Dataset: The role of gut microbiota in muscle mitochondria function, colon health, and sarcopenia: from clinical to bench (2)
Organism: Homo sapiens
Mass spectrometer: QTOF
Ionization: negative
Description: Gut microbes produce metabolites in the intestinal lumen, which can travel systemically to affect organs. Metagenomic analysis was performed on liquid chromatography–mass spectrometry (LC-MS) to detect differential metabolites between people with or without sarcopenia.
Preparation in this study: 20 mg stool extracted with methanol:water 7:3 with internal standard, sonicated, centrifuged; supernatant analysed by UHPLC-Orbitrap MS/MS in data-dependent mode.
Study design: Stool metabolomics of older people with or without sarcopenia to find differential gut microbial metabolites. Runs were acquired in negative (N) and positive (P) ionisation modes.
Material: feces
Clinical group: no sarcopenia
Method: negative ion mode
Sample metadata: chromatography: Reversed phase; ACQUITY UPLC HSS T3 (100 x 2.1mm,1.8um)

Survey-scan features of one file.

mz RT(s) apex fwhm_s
517.388 541 3.1e2 2
97.931 543 5.5e2 165
466.293 544 5.3e2 5
101.925 544 4.2e2 54
204.970 544 3.2e2 5
102.924 545 3.1e2 5
100.926 546 1.2e3 174
429.296 546 6.4e2 7
192.958 547 3.2e2 5
239.066 548 2.9e2 5
101.002 549 4.4e2 97
226.978 550 3.0e2 15
247.893 550 3.0e2 3
211.170 550 3.0e2 4
201.802 551 3.9e2 8
249.962 553 2.8e2 3
195.933 553 3.0e2 2
500.913 554 3.2e2 17
471.346 554 3.3e2 4
297.243 556 7.6e2 5
482.250 556 3.9e2 4
82.954 556 3.2e2 7
375.290 556 4.0e2 2
194.989 557 3.7e2 10
328.248 557 1.3e3 4
428.173 558 4.9e2 3
462.297 558 9.5e2 4
391.243 558 4.7e2 4
285.242 559 4.6e2 2
544.315 561 5.9e2 4
568.360 561 1.3e3 5
571.334 561 1.2e3 5
626.274 561 7.4e2 5
160.936 561 3.4e2 15
119.947 562 4.0e2 47
983.989 563 3.4e2 55
786.838 564 3.1e2 7
536.310 565 3.8e2 9
194.989 565 2.7e2 5
253.794 566 3.7e2 7
351.253 567 5.9e2 3
210.949 570 3.7e2 7
211.946 570 3.3e2 8
199.902 573 2.6e2 6
199.170 574 1.2e3 3
199.851 574 3.5e2 16
213.186 575 1.3e3 34
553.315 576 7.1e2 3
201.906 580 8.2e2 45
212.910 582 5.1e2 113
204.970 582 5.0e2 65
174.967 582 2.7e2 5
380.319 583 4.0e2 2
379.315 584 8.7e2 3
517.387 584 4.6e2 3
249.963 584 3.5e2 7
342.264 584 4.0e2 4
493.343 584 3.2e2 2
375.290 585 7.8e2 3
250.144 585 3.3e2 2
256.845 587 4.1e2 52
612.893 591 3.9e2 25
435.232 591 3.6e2 2
381.261 591 1.2e3 4
621.505 591 5.4e2 2
357.216 591 4.9e2 3
197.962 592 5.3e2 113
236.816 592 3.9e2 12
217.854 594 2.8e2 6
82.954 594 2.7e2 6
199.851 595 3.3e2 10
255.791 597 4.2e2 27
227.201 597 7.1e2 26
253.794 598 5.7e2 15
245.895 598 3.4e2 6
585.350 599 4.9e2 6
582.376 600 2.9e2 3
556.324 602 4.6e2 2
571.270 603 3.8e2 2
103.977 604 7.9e2 47
265.147 604 4.7e2 9
141.017 604 3.3e2 7
379.245 605 4.5e2 2
333.219 606 7.2e2 3
155.865 607 8.2e2 5
217.854 607 3.0e2 5
255.790 607 6.7e2 5
243.899 607 4.4e2 13
786.838 607 2.7e2 8
153.868 608 9.7e2 6
249.963 608 3.7e2 37
253.794 609 8.9e2 6
209.948 609 3.4e2 4
271.227 610 9.7e2 4
59.015 612 3.1e2 5
255.791 616 5.0e2 17
445.330 617 9.2e2 10
209.948 617 3.0e2 7
786.839 617 2.5e2 8
446.334 617 4.8e2 8
241.217 619 2.7e2 4
174.967 621 2.6e2 7
101.925 623 3.0e2 6
301.216 625 3.8e2 2
174.967 626 3.1e2 13
235.820 626 3.0e2 7
248.909 627 4.5e2 3
217.854 627 4.1e2 26
216.853 629 1.3e3 72
114.990 630 3.5e2 4
277.216 631 3.9e2 2
199.850 634 5.3e2 71
271.227 635 9.0e2 4
255.791 636 5.1e2 7
235.820 637 3.9e2 15
156.944 637 2.9e2 2
227.201 638 6.8e2 3
469.912 639 2.6e2 5
612.893 639 4.1e2 119
155.865 641 3.2e2 11
357.279 642 7.2e2 8
60.988 642 5.9e2 184
983.989 642 4.3e2 86
786.838 643 3.6e2 12
101.925 643 3.1e2 3
599.365 643 6.9e2 18
114.989 643 3.0e2 5
363.209 646 6.6e2 3
469.912 646 2.6e2 7
253.216 649 3.3e2 2
770.861 650 4.5e2 214
155.865 650 3.2e2 7
311.168 651 9.1e2 26
156.944 651 4.0e2 10
253.793 653 4.1e2 10
174.967 654 3.8e2 16
114.990 655 2.8e2 4
955.966 656 2.4e2 3
303.232 657 2.9e2 3
101.925 657 3.1e2 3
190.944 657 2.9e2 4
241.217 658 3.6e2 2
236.816 658 6.5e2 49
113.926 659 4.7e2 38
481.297 661 4.9e2 18
469.911 661 2.9e2 4
786.838 661 2.8e2 5
162.913 662 5.7e2 45
138.890 662 4.8e2 4
365.245 663 9.1e2 3
97.931 663 4.0e2 11
367.242 663 3.7e2 2
160.939 663 3.1e2 6
389.289 663 3.1e2 2
156.944 665 5.4e2 46
235.820 666 3.8e2 26
258.863 668 6.2e2 25
279.232 669 4.5e2 2
769.860 671 2.4e2 3
195.811 671 2.5e2 6
159.919 672 4.1e2 29
299.906 673 2.9e2 4
153.868 674 3.4e2 7
253.793 675 5.3e2 17
284.930 677 7.5e2 67
325.183 678 8.6e2 24
465.303 678 8.2e2 66
110.984 679 1.0e3 139
466.305 679 3.4e2 15
634.888 680 6.1e2 153
79.958 680 3.0e2 5
786.838 681 3.3e2 22
650.865 681 5.9e2 176
339.199 683 4.4e2 20
768.861 685 4.4e2 271
253.793 685 2.7e2 2
500.912 685 4.7e2 163
199.850 688 3.7e2 8
174.967 688 4.3e2 47
235.820 689 3.1e2 4
137.892 691 9.3e2 11
628.870 691 2.5e2 7
305.248 692 7.7e2 4
160.939 693 3.2e2 4
255.232 695 1.3e3 5
153.868 695 4.3e2 10
529.866 695 7.1e2 163
514.891 696 1.0e3 203
499.916 697 6.4e2 202
268.953 698 9.3e2 146
248.903 699 4.6e2 4
339.199 699 3.7e2 5
364.938 703 7.5e2 146
520.908 704 9.7e2 144
628.871 704 2.4e2 3
786.838 705 3.1e2 14
363.941 706 9.3e2 143
226.977 707 8.3e2 64
955.969 707 2.6e2 8
339.199 707 2.5e2 4
156.944 708 4.2e2 12
282.251 708 5.1e2 4
160.938 709 2.8e2 5
983.989 709 2.3e2 3
136.866 710 3.8e2 4
204.970 711 6.0e2 107
393.276 711 3.5e2 3
299.906 713 2.7e2 5
325.183 714 3.2e2 3
307.263 715 3.7e2 2
1036.991 716 6.8e2 174
628.871 716 3.1e2 8
955.969 720 2.8e2 7
656.881 720 2.5e2 4
190.944 721 2.9e2 15
469.912 722 3.4e2 3
243.916 724 3.7e2 2
325.183 724 3.4e2 8
103.977 724 1.3e3 2
201.906 724 1.2e3 2
119.947 724 8.9e2 2
197.962 724 8.9e2 3
156.944 724 7.2e2 4
97.931 724 7.0e2 2
485.280 724 6.2e2 2
101.002 726 1.3e3 3
493.292 726 9.2e2 4
509.287 726 7.3e2 4
138.019 726 5.6e2 2
276.991 726 4.7e2 2
281.248 726 6.3e2 4
181.072 726 5.2e2 12
467.276 726 4.5e2 3
255.232 726 4.1e2 5
365.030 727 1.1e3 2
395.274 728 1.2e3 2
174.966 728 3.8e2 18
346.011 728 9.6e2 2
397.007 728 7.6e2 2
538.994 728 5.0e2 7
254.997 728 3.7e2 3
599.005 729 1.0e3 2
756.993 729 6.6e2 2
616.978 729 5.6e2 4
202.987 729 4.0e2 5
156.982 729 7.4e2 8
334.974 729 6.8e2 8
412.985 729 5.2e2 3
129.023 729 5.0e2 8
696.982 729 4.7e2 5
618.976 729 4.2e2 3
774.968 729 4.1e2 4
354.938 729 3.6e2 3
382.979 729 2.3e2 2
848.957 730 1.0e3 2
377.966 730 8.3e2 10
174.993 730 7.7e2 8
554.946 730 6.7e2 4
694.960 730 6.5e2 3
866.929 730 6.1e2 2
352.942 730 5.5e2 8
930.959 730 4.6e2 2
792.939 730 4.1e2 3
982.900 730 3.7e2 2
776.963 730 2.9e2 2
730.907 730 2.8e2 2
708.941 730 1.2e3 3
790.943 730 9.4e2 4
414.929 730 8.3e2 4
370.918 730 7.7e2 6
396.957 730 5.5e2 3
650.935 730 4.7e2 3
728.909 730 4.1e2 2
712.935 730 3.9e2 3
177.957 730 3.8e2 4
588.894 730 3.8e2 3
652.924 730 3.7e2 3
632.955 731 1.0e3 5
474.966 731 9.9e2 6
568.925 731 6.9e2 3
634.952 731 5.5e2 4
570.921 731 5.5e2 3
586.898 731 4.1e2 2
476.963 731 3.8e2 6
428.962 731 3.7e2 6
726.915 731 3.2e2 2
492.961 731 3.0e2 3
376.914 731 2.9e2 3
368.923 731 1.0e3 6
175.962 731 9.2e2 7
388.888 731 7.0e2 6
413.911 731 6.8e2 7
386.891 731 6.7e2 5
131.973 731 5.4e2 6
240.968 731 4.6e2 3
457.997 731 4.1e2 5
87.982 731 2.9e2 3
238.969 732 7.4e2 7
190.984 732 4.8e2 5
649.201 732 2.8e2 3
237.950 732 1.3e3 7
270.974 732 9.5e2 12
372.885 732 6.0e2 9
381.957 732 5.2e2 9
981.015 732 5.1e2 14
350.947 732 5.0e2 12
415.907 732 4.2e2 6
151.917 732 3.1e2 5
316.978 733 4.7e2 8
231.978 733 4.4e2 7
263.035 733 4.1e2 6
300.009 733 3.5e2 7
107.929 733 3.0e2 4
212.928 733 1.0e3 7
176.985 733 7.1e2 11
239.945 733 4.7e2 7
114.949 733 2.4e2 3
361.988 734 8.7e2 9
221.024 734 3.7e2 5
509.286 734 3.3e2 7
344.881 734 2.6e2 3
352.917 734 1.1e3 9
395.939 734 2.9e2 5
204.000 735 9.5e2 7
379.961 735 9.3e2 9
212.901 735 7.7e2 9
274.917 735 6.5e2 10
214.896 735 6.0e2 9
370.890 735 3.8e2 7
101.002 735 3.7e2 8
143.991 735 3.6e2 5
103.977 735 5.3e2 7
434.918 736 3.1e2 4
127.874 737 5.7e2 10
215.901 737 4.8e2 6
232.872 737 3.4e2 5
194.880 737 3.1e2 3
61.989 738 1.1e3 9
213.905 738 6.5e2 6
242.919 738 5.2e2 3
188.882 738 5.2e2 8
167.904 738 3.9e2 5
240.924 738 8.5e2 5
201.957 738 7.4e2 7
129.870 738 6.4e2 5
186.887 738 5.6e2 7
255.232 738 3.5e2 8
276.931 739 6.5e2 7
150.938 739 4.8e2 9
159.939 739 4.2e2 5
172.830 739 3.2e2 2
119.947 739 5.0e2 22
206.975 739 4.8e2 4
178.951 739 4.5e2 7
170.833 739 4.0e2 3
194.956 740 1.1e3 9
141.937 740 5.0e2 7
189.861 740 1.1e3 4
191.858 740 9.3e2 4
177.913 740 9.1e2 3
216.881 740 8.0e2 3
218.876 740 6.4e2 3
147.861 740 4.2e2 2
148.968 741 6.4e2 8
193.854 741 4.5e2 4
168.834 741 4.2e2 4
172.882 741 6.5e2 9
94.981 741 6.2e2 3
168.913 742 1.1e3 9
166.835 742 1.0e3 6
170.911 742 7.5e2 5
182.929 742 5.0e2 4
157.863 742 4.1e2 12
193.815 742 1.1e3 21
190.853 742 1.1e3 5
955.969 742 9.8e2 4
188.857 742 6.4e2 9
144.870 742 5.9e2 2
196.811 742 5.3e2 5
146.866 742 5.2e2 3
94.925 742 4.2e2 4
192.850 742 3.5e2 2
250.873 742 3.1e2 3
158.847 743 8.3e2 6
171.889 743 7.7e2 4
173.886 743 5.7e2 4
243.790 743 5.4e2 8
92.929 743 5.1e2 4
208.825 743 3.6e2 5
499.916 743 3.6e2 3
216.854 743 8.6e2 7
97.931 743 7.7e2 16
198.808 743 5.8e2 20
297.733 743 3.3e2 3
202.941 744 3.5e2 4
256.845 744 2.9e2 4
115.921 744 5.5e2 11
217.870 744 4.7e2 7
161.915 744 4.1e2 4
245.895 745 1.0e3 3
